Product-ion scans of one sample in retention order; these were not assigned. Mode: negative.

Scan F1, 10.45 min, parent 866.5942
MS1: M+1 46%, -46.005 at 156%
msms <- data.frame(mz_values = c(60.937, 60.940, 78.958, 150.083, 168.042, 224.068, 269.249, 285.259, 329.251, 378.393, 483.404, 494.327, 570.697, 702.418),
  intensity_values = c(12, 20, 17, 11, 14, 11, 100, 28, 99, 9, 9, 14, 11, 16))

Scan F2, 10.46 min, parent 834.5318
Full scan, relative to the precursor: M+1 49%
msms <- data.frame(mz_values = c(60.941, 78.958, 113.957, 152.995, 157.964, 176.994, 283.265, 327.234, 419.256, 437.273, 540.843, 783.583),
  intensity_values = c(7, 28, 3, 38, 3, 3, 100, 5, 13, 4, 3, 3))

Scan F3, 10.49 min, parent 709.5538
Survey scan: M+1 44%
msms <- data.frame(mz_values = c(60.940, 78.958, 140.011, 196.037, 241.217, 288.293, 301.706, 701.846),
  intensity_values = c(3, 3, 5, 2, 36, 100, 2, 3))

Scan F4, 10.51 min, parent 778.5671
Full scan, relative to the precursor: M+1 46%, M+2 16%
msms <- data.frame(mz_values = c(60.942, 78.958, 82.894, 153.043, 241.217, 255.233, 261.113, 269.248, 295.265, 303.234, 307.788, 329.248, 331.266, 695.861, 702.576, 718.540),
  intensity_values = c(6, 6, 3, 2, 12, 100, 3, 14, 7, 7, 3, 11, 3, 3, 5, 5))

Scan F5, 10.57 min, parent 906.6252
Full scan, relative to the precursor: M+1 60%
msms <- data.frame(mz_values = c(78.958, 281.251, 283.244, 311.296, 327.234, 340.706, 357.281, 392.872, 702.299, 757.317),
  intensity_values = c(25, 82, 35, 100, 56, 22, 37, 19, 28, 22))

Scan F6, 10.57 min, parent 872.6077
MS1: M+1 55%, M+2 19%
msms <- data.frame(mz_values = c(60.941, 60.944, 61.945, 78.958, 168.043, 255.233, 303.234, 349.275, 624.868, 702.462, 846.601),
  intensity_values = c(7, 4, 4, 9, 5, 100, 5, 49, 4, 7, 4))

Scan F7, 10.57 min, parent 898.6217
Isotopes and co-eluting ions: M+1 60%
msms <- data.frame(mz_values = c(64.949, 78.958, 88.886, 148.105, 281.249, 301.705, 305.887, 332.726, 349.276, 666.620, 702.009),
  intensity_values = c(3, 4, 3, 4, 100, 7, 4, 4, 45, 4, 4))

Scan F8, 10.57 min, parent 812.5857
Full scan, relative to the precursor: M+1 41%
msms <- data.frame(mz_values = c(60.937, 60.940, 78.958, 152.995, 168.043, 224.069, 255.233, 283.266, 349.275, 702.037),
  intensity_values = c(3, 3, 13, 7, 7, 3, 100, 7, 43, 4))

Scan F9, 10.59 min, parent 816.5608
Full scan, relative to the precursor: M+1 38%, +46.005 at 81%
msms <- data.frame(mz_values = c(60.941, 60.944, 78.958, 140.012, 255.234, 267.234, 269.250, 279.233, 281.249, 283.241, 307.267, 309.280, 327.234, 329.245, 702.044),
  intensity_values = c(15, 21, 17, 14, 12, 44, 46, 70, 69, 21, 17, 100, 38, 18, 17))

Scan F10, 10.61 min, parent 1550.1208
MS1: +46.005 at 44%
msms <- data.frame(mz_values = c(140.011, 173.459, 196.038, 229.195, 244.995, 255.231, 279.231, 281.246, 283.268, 301.706, 302.561, 302.960, 303.229, 309.276, 327.193, 327.233, 329.245, 480.308, 702.233, 790.535),
  intensity_values = c(15, 4, 13, 6, 5, 19, 6, 16, 100, 15, 5, 6, 6, 9, 6, 77, 10, 11, 8, 23))

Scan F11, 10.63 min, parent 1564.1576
msms <- data.frame(mz_values = c(168.043, 224.069, 255.233, 279.233, 281.249, 411.864, 480.311, 506.331, 710.283, 718.542, 744.558),
  intensity_values = c(4, 3, 85, 2, 100, 2, 3, 2, 5, 3, 28))

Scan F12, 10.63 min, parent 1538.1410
msms <- data.frame(mz_values = c(168.042, 224.068, 255.233, 281.249, 462.295, 480.311, 710.010, 718.540, 744.559),
  intensity_values = c(3, 3, 100, 40, 2, 3, 4, 9, 11))

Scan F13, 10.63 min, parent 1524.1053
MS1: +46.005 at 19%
msms <- data.frame(mz_values = c(138.824, 140.011, 141.898, 142.949, 148.469, 170.099, 174.565, 196.038, 210.912, 229.196, 255.232, 281.249, 283.232, 283.268, 316.789, 319.905, 327.234, 480.310, 527.680, 710.002, 710.142, 790.537),
  intensity_values = c(3, 9, 3, 3, 3, 3, 3, 6, 4, 6, 8, 4, 8, 100, 4, 3, 70, 12, 3, 7, 8, 17))

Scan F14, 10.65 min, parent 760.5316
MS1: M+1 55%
msms <- data.frame(mz_values = c(59.013, 60.947, 60.950, 78.958, 125.845, 140.011, 152.995, 229.196, 255.234, 274.093, 281.250, 283.241, 327.233, 450.299, 642.303, 709.956, 710.102),
  intensity_values = c(13, 15, 16, 33, 11, 15, 17, 16, 18, 10, 25, 56, 100, 44, 14, 14, 22))

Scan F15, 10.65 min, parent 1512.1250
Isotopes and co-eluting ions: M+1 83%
msms <- data.frame(mz_values = c(255.233, 301.651, 480.308, 711.262, 711.398, 718.542),
  intensity_values = c(100, 4, 2, 5, 2, 17))

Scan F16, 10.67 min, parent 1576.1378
msms <- data.frame(mz_values = c(113.383, 114.846, 140.011, 196.038, 229.194, 255.231, 281.248, 283.235, 283.262, 294.940, 309.281, 327.234, 327.298, 370.916, 480.312, 702.118, 790.543, 816.554, 1411.960),
  intensity_values = c(3, 5, 14, 9, 5, 8, 8, 19, 81, 4, 30, 100, 5, 4, 14, 7, 23, 7, 5))

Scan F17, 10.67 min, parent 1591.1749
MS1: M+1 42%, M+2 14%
msms <- data.frame(mz_values = c(122.563, 157.048, 255.233, 256.235, 281.249, 282.252, 442.821, 701.667, 701.788, 744.554, 770.572, 771.581, 982.207),
  intensity_values = c(3, 4, 26, 5, 100, 24, 3, 5, 4, 3, 6, 7, 4))

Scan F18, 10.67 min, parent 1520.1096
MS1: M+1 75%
msms <- data.frame(mz_values = c(140.012, 152.995, 163.633, 196.038, 229.195, 255.232, 279.233, 281.248, 283.239, 327.234, 336.859, 339.907, 371.203, 421.572, 432.289, 450.302, 709.989, 760.531, 1227.370),
  intensity_values = c(13, 14, 5, 11, 10, 8, 11, 9, 35, 100, 5, 5, 5, 6, 13, 35, 9, 30, 6))

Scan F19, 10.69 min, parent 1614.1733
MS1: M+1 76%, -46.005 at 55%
msms <- data.frame(mz_values = c(139.069, 140.065, 157.129, 168.042, 187.817, 224.069, 255.233, 259.244, 281.249, 283.265, 298.085, 301.710, 303.197, 303.233, 329.246, 406.602, 480.304, 508.343, 535.738, 560.787, 711.072, 718.541, 744.562, 794.573),
  intensity_values = c(3, 4, 4, 6, 3, 8, 75, 5, 100, 54, 3, 7, 5, 60, 6, 3, 6, 4, 4, 3, 10, 5, 24, 20))

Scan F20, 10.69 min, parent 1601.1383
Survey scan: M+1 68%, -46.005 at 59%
msms <- data.frame(mz_values = c(122.001, 140.011, 160.096, 165.908, 170.424, 196.038, 216.971, 255.233, 283.268, 284.267, 297.925, 301.658, 327.234, 328.238, 480.309, 642.798, 790.543, 791.549, 1084.535),
  intensity_values = c(6, 13, 4, 5, 5, 8, 39, 7, 100, 22, 5, 8, 71, 24, 13, 6, 15, 16, 6))

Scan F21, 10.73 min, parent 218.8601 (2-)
msms <- data.frame(mz_values = c(60.941, 60.944, 84.033, 95.109, 138.646, 155.173, 174.989, 199.000),
  intensity_values = c(39, 65, 28, 34, 30, 31, 100, 54))

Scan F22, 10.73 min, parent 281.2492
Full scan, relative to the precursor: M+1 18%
msms <- data.frame(mz_values = c(260.997, 281.249),
  intensity_values = c(1, 100))

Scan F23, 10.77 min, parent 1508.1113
msms <- data.frame(mz_values = c(140.011, 196.037, 203.180, 257.228, 267.269, 281.248, 285.258, 301.218, 329.250, 403.263, 436.285, 446.305, 464.315, 748.531),
  intensity_values = c(8, 7, 4, 20, 6, 3, 4, 100, 17, 2, 4, 10, 28, 40))

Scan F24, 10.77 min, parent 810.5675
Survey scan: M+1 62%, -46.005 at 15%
msms <- data.frame(mz_values = c(60.942, 60.945, 78.958, 140.011, 152.995, 196.038, 281.249, 283.264, 349.275, 528.805, 701.700, 810.562),
  intensity_values = c(2, 3, 10, 5, 6, 3, 45, 13, 100, 2, 3, 2))

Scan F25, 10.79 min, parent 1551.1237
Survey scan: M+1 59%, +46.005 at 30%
msms <- data.frame(mz_values = c(140.010, 200.748, 206.015, 229.194, 283.268, 284.265, 301.652, 327.200, 327.234, 328.235, 343.306, 709.745, 709.921, 790.541, 791.547, 1372.972, 1471.976),
  intensity_values = c(14, 11, 10, 11, 100, 23, 41, 9, 94, 35, 10, 14, 15, 15, 17, 12, 13))

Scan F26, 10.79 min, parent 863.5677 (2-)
msms <- data.frame(mz_values = c(205.947, 241.009, 266.268, 281.245, 283.266, 283.292, 337.163, 435.017, 486.616, 754.599, 857.149, 863.565, 895.631, 1367.138, 1458.749),
  intensity_values = c(19, 42, 23, 63, 100, 23, 24, 63, 23, 23, 24, 90, 23, 23, 27))

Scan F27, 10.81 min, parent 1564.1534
msms <- data.frame(mz_values = c(131.184, 132.031, 168.043, 177.550, 255.234, 268.078, 269.247, 279.231, 281.249, 283.264, 288.710, 329.247, 351.710, 609.977, 677.294, 710.814, 744.557, 778.553),
  intensity_values = c(5, 5, 5, 6, 84, 5, 16, 12, 100, 10, 5, 19, 6, 5, 6, 6, 25, 6))

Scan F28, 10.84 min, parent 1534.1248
msms <- data.frame(mz_values = c(140.012, 152.995, 168.044, 196.038, 231.211, 239.237, 255.232, 257.225, 265.253, 269.247, 281.248, 285.259, 301.183, 301.217, 303.233, 327.230, 329.249, 349.272, 350.277, 418.271, 436.284, 444.289, 446.304, 462.301, 464.313, 709.761, 748.533, 774.549),
  intensity_values = c(10, 2, 2, 12, 5, 6, 4, 7, 2, 3, 4, 19, 2, 32, 3, 3, 100, 8, 3, 7, 20, 2, 5, 4, 8, 5, 30, 3))

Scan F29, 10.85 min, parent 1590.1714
msms <- data.frame(mz_values = c(129.904, 148.030, 168.042, 253.217, 255.233, 279.234, 281.249, 283.265, 297.278, 301.559, 327.232, 327.811, 329.249, 744.562, 770.575, 1216.279),
  intensity_values = c(5, 6, 10, 7, 55, 100, 80, 40, 11, 7, 9, 6, 8, 27, 25, 7))

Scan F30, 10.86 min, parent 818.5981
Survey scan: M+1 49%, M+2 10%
msms <- data.frame(mz_values = c(60.941, 60.944, 65.913, 78.958, 168.042, 182.125, 241.218, 265.239, 269.249, 281.249, 283.265, 309.282, 327.235, 329.250, 358.774, 405.299, 412.781, 562.269, 672.331, 701.918, 758.569, 785.928),
  intensity_values = c(8, 7, 4, 9, 5, 5, 5, 4, 83, 100, 11, 13, 5, 14, 4, 5, 4, 4, 4, 6, 8, 5))

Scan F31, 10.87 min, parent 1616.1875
msms <- data.frame(mz_values = c(116.998, 132.512, 138.558, 141.847, 279.233, 281.247, 283.265, 301.713, 307.263, 481.504, 508.339, 697.134, 710.987, 770.574, 1107.024, 1549.781),
  intensity_values = c(3, 3, 3, 3, 100, 11, 42, 9, 3, 3, 4, 3, 3, 20, 3, 3))

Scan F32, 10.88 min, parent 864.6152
msms <- data.frame(mz_values = c(60.949, 78.958, 204.194, 213.015, 249.155, 281.247, 508.747, 535.386, 710.490),
  intensity_values = c(74, 35, 24, 34, 32, 35, 30, 32, 100))

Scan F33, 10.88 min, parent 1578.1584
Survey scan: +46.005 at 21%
msms <- data.frame(mz_values = c(118.691, 122.266, 140.012, 255.232, 269.250, 279.234, 281.249, 283.265, 285.259, 296.041, 301.649, 303.234, 309.283, 327.233, 329.249, 349.275, 425.533, 480.310, 710.545, 732.558, 766.543, 770.576, 792.564),
  intensity_values = c(5, 5, 6, 41, 50, 49, 27, 100, 6, 6, 7, 48, 12, 7, 83, 9, 5, 7, 18, 13, 7, 11, 14))

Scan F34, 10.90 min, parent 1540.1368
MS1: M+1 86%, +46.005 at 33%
msms <- data.frame(mz_values = c(108.765, 122.001, 140.011, 196.038, 226.961, 255.235, 259.242, 261.616, 269.247, 270.579, 279.562, 283.265, 303.234, 329.249, 451.399, 480.308, 701.967, 732.558, 766.543, 792.567),
  intensity_values = c(3, 3, 7, 6, 3, 14, 9, 3, 10, 3, 2, 84, 100, 19, 3, 8, 4, 4, 16, 5))

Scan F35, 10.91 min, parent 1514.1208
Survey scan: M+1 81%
msms <- data.frame(mz_values = c(140.011, 196.037, 259.244, 281.249, 283.265, 303.233, 480.310, 766.542),
  intensity_values = c(7, 5, 9, 3, 70, 100, 8, 17))

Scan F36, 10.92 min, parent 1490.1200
msms <- data.frame(mz_values = c(140.012, 196.037, 253.216, 255.205, 255.233, 281.249, 283.261, 301.711, 709.436, 716.527, 742.541),
  intensity_values = c(3, 3, 4, 2, 33, 100, 2, 3, 2, 8, 2))

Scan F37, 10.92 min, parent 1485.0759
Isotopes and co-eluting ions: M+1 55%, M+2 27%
msms <- data.frame(mz_values = c(140.011, 255.233, 256.235, 281.250, 282.251, 283.265, 284.268, 303.233, 304.235, 354.934, 635.584, 702.387, 716.526, 766.544, 767.542, 1016.014),
  intensity_values = c(14, 71, 15, 100, 22, 73, 21, 94, 39, 10, 8, 13, 14, 10, 14, 11))

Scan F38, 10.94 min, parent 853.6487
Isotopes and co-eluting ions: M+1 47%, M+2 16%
msms <- data.frame(mz_values = c(60.939, 78.958, 101.023, 159.887, 168.043, 179.913, 380.050, 462.992, 590.946, 625.535, 701.864, 775.834, 793.624),
  intensity_values = c(15, 100, 6, 5, 78, 6, 6, 5, 6, 6, 10, 7, 40))

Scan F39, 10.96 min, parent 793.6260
msms <- data.frame(mz_values = c(60.940, 78.958, 168.043, 215.005, 215.031, 255.233, 256.237, 269.249, 270.252, 283.265, 284.269, 329.247, 330.254, 337.394, 580.720, 793.629),
  intensity_values = c(14, 100, 63, 62, 31, 72, 37, 63, 30, 29, 17, 28, 27, 7, 7, 30))

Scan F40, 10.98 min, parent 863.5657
msms <- data.frame(mz_values = c(60.948, 60.951, 97.939, 178.807, 213.014, 301.714, 447.193, 459.230, 548.682, 710.333),
  intensity_values = c(97, 61, 42, 38, 85, 82, 37, 35, 38, 100))

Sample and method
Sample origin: Danio rerio
Mass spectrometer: Thermo Q Exactive HF-X Orbitrap
Preparation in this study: Whole zebrafish (4 weeks) homogenized in MTBE/methanol/water; upper phase dried, reconstituted in IPA. Reversed-phase C18 UPLC, Q Exactive, positive/negative switching, data-dependent MS/MS; LipidSearch.
Time: 4 weeks
Method: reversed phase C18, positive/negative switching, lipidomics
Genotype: wild type
Material: muscle
Sample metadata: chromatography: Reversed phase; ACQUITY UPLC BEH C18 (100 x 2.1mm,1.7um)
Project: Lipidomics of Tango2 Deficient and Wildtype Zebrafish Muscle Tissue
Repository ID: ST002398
